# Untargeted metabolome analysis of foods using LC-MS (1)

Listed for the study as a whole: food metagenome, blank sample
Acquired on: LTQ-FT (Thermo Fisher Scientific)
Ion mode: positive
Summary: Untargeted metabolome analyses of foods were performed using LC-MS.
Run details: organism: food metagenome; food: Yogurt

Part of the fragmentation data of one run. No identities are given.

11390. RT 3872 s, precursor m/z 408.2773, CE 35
peaks = [(281.3495, 27), (320.3884, 52), (340.8805, 56), (349.1945, 48), (355.1602, 44), (359.2027, 39), (363.1718, 31), (390.3960, 78), (391.1788, 100), (398.8327, 42)]

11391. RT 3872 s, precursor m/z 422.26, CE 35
peaks = [(133.1101, 23), (265.2118, 22), (269.3064, 26), (285.2469, 24), (337.2965, 44), (355.4251, 20), (373.4546, 18), (387.0397, 76), (404.1505, 100), (405.2546, 28)]

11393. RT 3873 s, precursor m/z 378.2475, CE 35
peaks = [(139.0125, 13), (203.2599, 15), (289.0656, 35), (315.3441, 12), (329.1638, 20), (337.1456, 15), (342.8139, 37), (358.9644, 12), (360.1105, 100), (360.9555, 94)]

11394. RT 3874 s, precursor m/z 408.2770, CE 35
peaks = [(244.7520, 13), (286.2496, 17), (289.0447, 12), (302.1262, 17), (336.2275, 17), (337.2113, 43), (373.0191, 28), (390.2777, 100), (391.4340, 68), (399.2260, 18)]

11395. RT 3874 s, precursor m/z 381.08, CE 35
peaks = [(238.1996, 12), (264.3167, 11), (293.1719, 15), (321.3335, 13), (323.1029, 13), (335.0676, 13), (338.3742, 11), (362.1431, 65), (363.2712, 100), (372.4254, 11)]

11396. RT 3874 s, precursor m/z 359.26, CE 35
peaks = [(241.2461, 4), (251.2152, 10), (285.1125, 6), (323.2977, 10), (341.1972, 100)]

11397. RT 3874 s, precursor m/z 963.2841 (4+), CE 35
peaks = [(1856.9460, 53), (1889.8698, 30), (1932.6873, 29), (1945.0608, 37), (1971.7350, 35), (1978.3292, 20), (1982.2239, 100), (1985.1376, 28), (1996.2045, 30), (1998.0204, 17)]

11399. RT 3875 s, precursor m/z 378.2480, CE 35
peaks = [(134.8613, 25), (144.8586, 44), (264.9526, 32), (289.0499, 60), (329.0325, 24), (342.3980, 32), (343.1112, 44), (360.3114, 100), (361.1491, 81), (369.1756, 30)]

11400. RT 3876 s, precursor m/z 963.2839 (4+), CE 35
peaks = [(1945.0052, 95), (1948.5662, 60), (1953.1613, 87), (1963.0118, 100), (1972.1901, 79), (1978.8601, 53), (1982.3990, 45), (1992.8287, 49), (1997.3840, 61), (1998.3043, 73)]

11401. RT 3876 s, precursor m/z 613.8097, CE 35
peaks = [(239.0836, 46), (306.2206, 95), (315.3568, 89), (396.0930, 56), (499.6838, 98), (531.4636, 32), (539.2286, 86), (557.4053, 92), (567.0089, 59), (595.2966, 100)]

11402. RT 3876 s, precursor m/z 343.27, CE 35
peaks = [(307.1251, 5), (325.2738, 100)]

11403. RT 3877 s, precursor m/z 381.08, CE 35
peaks = [(179.0473, 14), (219.1144, 18), (251.2603, 11), (267.0588, 8), (295.1014, 33), (303.0605, 14), (322.3831, 9), (349.0894, 7), (362.7223, 29), (363.3521, 100)]

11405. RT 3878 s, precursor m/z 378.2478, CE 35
peaks = [(145.1323, 14), (150.9099, 11), (167.0878, 9), (179.1200, 9), (324.6519, 12), (332.4083, 12), (342.8993, 31), (346.9401, 10), (360.2042, 33), (361.1693, 100)]

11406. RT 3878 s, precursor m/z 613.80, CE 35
peaks = [(281.0356, 47), (456.9459, 23), (497.4239, 31), (501.0914, 22), (544.4634, 28), (553.2965, 54), (567.2454, 75), (578.5667, 31), (595.3266, 100), (596.3036, 22)]

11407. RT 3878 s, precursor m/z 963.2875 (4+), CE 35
peaks = [(919.4637, 17), (1910.2416, 19), (1946.9631, 18), (1951.7889, 17), (1953.6830, 57), (1963.7079, 17), (1966.6810, 18), (1979.4431, 100), (1980.6086, 15), (1993.9789, 17)]

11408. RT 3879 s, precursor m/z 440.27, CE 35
peaks = [(164.9335, 27), (265.2448, 15), (325.3740, 22), (352.3666, 33), (377.4010, 21), (380.1565, 19), (421.7047, 41), (422.3448, 100), (423.4974, 45), (425.9231, 32)]

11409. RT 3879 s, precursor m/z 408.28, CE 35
peaks = [(195.1009, 9), (241.2484, 9), (332.7683, 25), (341.3243, 44), (350.2225, 20), (355.0678, 18), (357.7544, 14), (359.7483, 13), (373.8811, 11), (390.8177, 100)]

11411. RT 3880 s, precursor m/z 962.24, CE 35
peaks = [(704.2275, 17), (715.2309, 53), (805.5314, 40), (886.9951, 55), (918.2582, 100), (926.8618, 56), (944.9019, 10), (947.6163, 92)]

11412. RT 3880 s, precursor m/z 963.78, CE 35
peaks = [(712.0191, 27), (742.2338, 32), (781.4203, 34), (783.5248, 23), (833.2814, 26), (900.4774, 47), (905.8438, 87), (919.0967, 47), (926.2434, 24), (934.2292, 100)]

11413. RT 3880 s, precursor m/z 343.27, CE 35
peaks = [(325.2214, 100)]

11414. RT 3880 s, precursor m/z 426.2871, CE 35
peaks = [(289.0325, 19), (322.7343, 20), (332.3008, 46), (357.1547, 16), (359.3371, 15), (367.4140, 25), (390.2965, 17), (394.6922, 20), (408.4475, 100), (409.1311, 36)]

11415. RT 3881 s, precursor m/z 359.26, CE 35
peaks = [(196.0386, 6), (251.0061, 7), (294.8497, 7), (310.0981, 6), (323.1636, 5), (341.2931, 100), (342.1151, 6)]

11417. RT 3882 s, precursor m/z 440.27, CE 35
peaks = [(165.2128, 27), (299.2231, 25), (346.1813, 22), (380.4422, 22), (404.2498, 20), (405.3725, 40), (411.4774, 24), (421.9237, 100), (422.9858, 57), (431.3616, 19)]

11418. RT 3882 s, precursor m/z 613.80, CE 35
peaks = [(349.2173, 67), (411.4202, 56), (453.2652, 47), (555.6578, 82), (567.5560, 100), (570.6936, 38), (577.4989, 72), (586.5379, 42), (595.1729, 67), (605.4785, 51)]

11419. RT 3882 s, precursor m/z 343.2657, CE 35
peaks = [(325.2107, 100)]

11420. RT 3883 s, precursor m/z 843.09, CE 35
peaks = [(551.1184, 22), (637.7189, 15), (690.6588, 95), (721.3134, 20), (775.3215, 80), (777.4219, 100)]

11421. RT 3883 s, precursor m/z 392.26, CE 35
peaks = [(148.9546, 100), (204.0321, 18), (209.7794, 23), (239.1603, 24), (260.9779, 61), (261.9333, 26), (278.8603, 31), (343.1662, 59), (364.0284, 23), (375.3635, 18)]

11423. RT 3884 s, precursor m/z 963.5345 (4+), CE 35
peaks = [(1137.6082, 42), (1951.9987, 82), (1968.2733, 62), (1979.7587, 33), (1984.2003, 28), (1986.6096, 100), (1992.1346, 47), (1993.1295, 33), (1998.5807, 68), (1999.7211, 76)]

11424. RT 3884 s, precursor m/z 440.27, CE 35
peaks = [(197.2089, 36), (239.0274, 21), (258.9903, 40), (362.7070, 24), (366.3066, 16), (369.4052, 37), (404.7939, 100), (406.4522, 10), (417.4096, 10), (422.0735, 87)]

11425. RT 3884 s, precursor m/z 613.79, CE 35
peaks = [(324.9427, 29), (368.9416, 25), (387.1385, 29), (433.2145, 26), (443.0826, 29), (451.2344, 21), (479.0264, 21), (551.0888, 100), (580.6782, 29), (595.3694, 24)]

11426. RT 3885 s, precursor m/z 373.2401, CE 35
peaks = [(183.1951, 6), (192.9173, 5), (269.3245, 6), (280.9065, 6), (319.2610, 7), (327.1649, 8), (337.3069, 11), (355.2277, 100), (356.1059, 6), (364.2383, 8)]

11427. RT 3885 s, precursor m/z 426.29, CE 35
peaks = [(203.1821, 21), (223.9340, 18), (253.3032, 40), (263.2249, 33), (295.0058, 18), (366.3200, 15), (385.0562, 29), (397.8151, 17), (407.4807, 26), (408.4776, 100)]

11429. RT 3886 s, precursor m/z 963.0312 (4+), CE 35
peaks = [(1837.4564, 7), (1880.4778, 31), (1930.6241, 32), (1936.4362, 100), (1958.0222, 16), (1969.2367, 17), (1980.4359, 7), (1984.6903, 10), (1990.1359, 8), (1993.5828, 11)]

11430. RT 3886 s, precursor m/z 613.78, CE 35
peaks = [(317.3782, 34), (411.4490, 50), (434.4977, 80), (450.9641, 31), (531.7293, 100)]

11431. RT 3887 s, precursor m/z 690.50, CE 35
peaks = [(476.4712, 69), (501.3293, 21), (524.5966, 30), (533.4116, 75), (563.5297, 24), (573.6264, 32), (637.3464, 100), (644.3881, 35), (671.4692, 58), (672.2192, 96)]

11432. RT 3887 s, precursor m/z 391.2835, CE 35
peaks = [(136.9395, 25), (140.9619, 33), (149.1129, 100), (149.9890, 36), (178.9008, 29), (254.9909, 27), (260.9983, 58), (280.0267, 49), (343.2214, 72), (351.3352, 26)]

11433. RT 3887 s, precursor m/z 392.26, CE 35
peaks = [(148.8550, 100), (149.9084, 61), (167.0261, 46), (167.8697, 33), (279.9948, 48), (289.3002, 34), (329.2443, 31), (343.1109, 47), (357.0995, 42), (374.4253, 74)]

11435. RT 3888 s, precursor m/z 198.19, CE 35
peaks = [(67.9145, 30), (68.9683, 21), (83.0181, 100), (85.9218, 35), (93.0574, 23), (97.0321, 94), (107.0063, 71), (111.0170, 43), (120.9245, 87), (128.0311, 30)]

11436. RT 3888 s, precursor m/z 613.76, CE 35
peaks = [(237.2489, 58), (394.8362, 80), (424.1611, 70), (455.3171, 71), (481.5584, 71), (509.2594, 69), (563.9581, 100), (568.8752, 80), (595.2613, 51), (604.7194, 60)]

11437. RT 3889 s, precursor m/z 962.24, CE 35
peaks = [(425.4631, 38), (727.5474, 19), (754.6935, 100)]

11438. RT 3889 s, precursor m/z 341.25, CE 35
peaks = [(305.1841, 6), (323.3546, 100)]

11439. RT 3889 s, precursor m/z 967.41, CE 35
peaks = [(525.7318, 48), (653.8559, 12), (762.1028, 28), (781.8240, 29), (830.5478, 25), (871.8607, 40), (897.8335, 46), (920.6691, 100), (931.2724, 18), (932.9310, 45)]

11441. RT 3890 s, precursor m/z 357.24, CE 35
peaks = [(321.2556, 8), (339.2623, 100)]

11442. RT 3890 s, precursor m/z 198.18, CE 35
peaks = [(80.9433, 54), (83.0252, 76), (95.1316, 57), (96.9261, 95), (106.9959, 100), (110.8940, 39), (114.1274, 47), (128.1641, 46), (177.1992, 44), (180.2222, 62)]

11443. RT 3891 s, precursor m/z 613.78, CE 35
peaks = [(268.0969, 95), (365.1562, 100), (553.3976, 54), (573.4286, 28)]

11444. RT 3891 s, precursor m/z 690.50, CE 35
peaks = [(489.3425, 21), (503.8857, 38), (576.4615, 27), (623.0651, 31), (625.5024, 20), (639.7617, 58), (656.3348, 38), (663.7990, 27), (671.8569, 100), (673.1881, 100)]

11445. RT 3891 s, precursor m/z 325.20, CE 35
peaks = [(268.1165, 21), (269.1628, 100), (283.7818, 4), (307.1548, 26)]

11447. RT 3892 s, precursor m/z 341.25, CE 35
peaks = [(211.1150, 6), (226.9526, 6), (247.2046, 5), (284.9815, 4), (299.1222, 7), (323.2493, 100)]

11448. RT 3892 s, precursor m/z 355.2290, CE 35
peaks = [(321.3513, 9), (339.2602, 100)]

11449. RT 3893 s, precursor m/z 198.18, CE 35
peaks = [(81.0004, 46), (82.9727, 54), (95.0296, 44), (96.9830, 100), (99.9864, 30), (106.9565, 41), (110.9723, 80), (120.8887, 56), (127.9863, 42), (180.1145, 68)]

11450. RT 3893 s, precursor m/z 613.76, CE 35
peaks = [(237.2815, 21), (284.3053, 24), (341.4180, 34), (423.1772, 42), (428.4266, 34), (523.1336, 22), (541.6666, 45), (546.8513, 100), (548.8671, 39), (595.4206, 34)]

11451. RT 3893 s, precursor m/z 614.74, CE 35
peaks = [(339.1923, 16), (410.1694, 15), (466.0142, 12), (499.1523, 13), (501.1490, 13), (516.1893, 26), (537.4496, 22), (573.2314, 8), (579.0417, 43), (596.8156, 100)]

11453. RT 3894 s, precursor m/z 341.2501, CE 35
peaks = [(305.1811, 7), (323.3258, 100), (324.3981, 4)]

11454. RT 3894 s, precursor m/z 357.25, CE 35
peaks = [(283.1396, 6), (321.1448, 7), (338.7464, 7), (339.3685, 100)]

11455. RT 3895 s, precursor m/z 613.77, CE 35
peaks = [(264.3148, 48), (317.3116, 52), (319.3419, 48), (354.2565, 68), (425.4058, 100), (439.3548, 41), (470.6773, 41), (493.1271, 47), (580.8626, 38), (595.2305, 34)]

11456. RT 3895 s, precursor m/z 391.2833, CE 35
peaks = [(148.9858, 60), (150.0705, 90), (167.0976, 43), (167.9430, 29), (279.1705, 28), (280.1660, 100), (341.1056, 22), (343.0233, 39), (360.9589, 30), (374.2605, 81)]

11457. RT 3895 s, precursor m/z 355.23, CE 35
peaks = [(218.9779, 5), (313.7918, 42), (319.3535, 9), (337.3518, 100)]

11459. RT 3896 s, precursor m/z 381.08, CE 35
peaks = [(253.2256, 9), (293.0046, 26), (307.2513, 8), (323.1747, 9), (331.1819, 7), (335.3734, 13), (339.8946, 15), (362.2019, 13), (363.2628, 100), (372.2588, 17)]

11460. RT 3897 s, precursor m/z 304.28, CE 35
peaks = [(111.1352, 7), (122.0716, 100), (138.1443, 5), (186.9927, 8), (241.0743, 4), (255.0324, 14), (267.7970, 5), (273.1021, 14), (286.2797, 41), (287.0453, 46)]

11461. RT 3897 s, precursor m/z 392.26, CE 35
peaks = [(149.0190, 55), (149.8376, 24), (166.8621, 78), (167.8634, 19), (261.0329, 55), (280.0913, 76), (343.2203, 100), (356.6869, 31), (374.2683, 73), (375.0663, 37)]
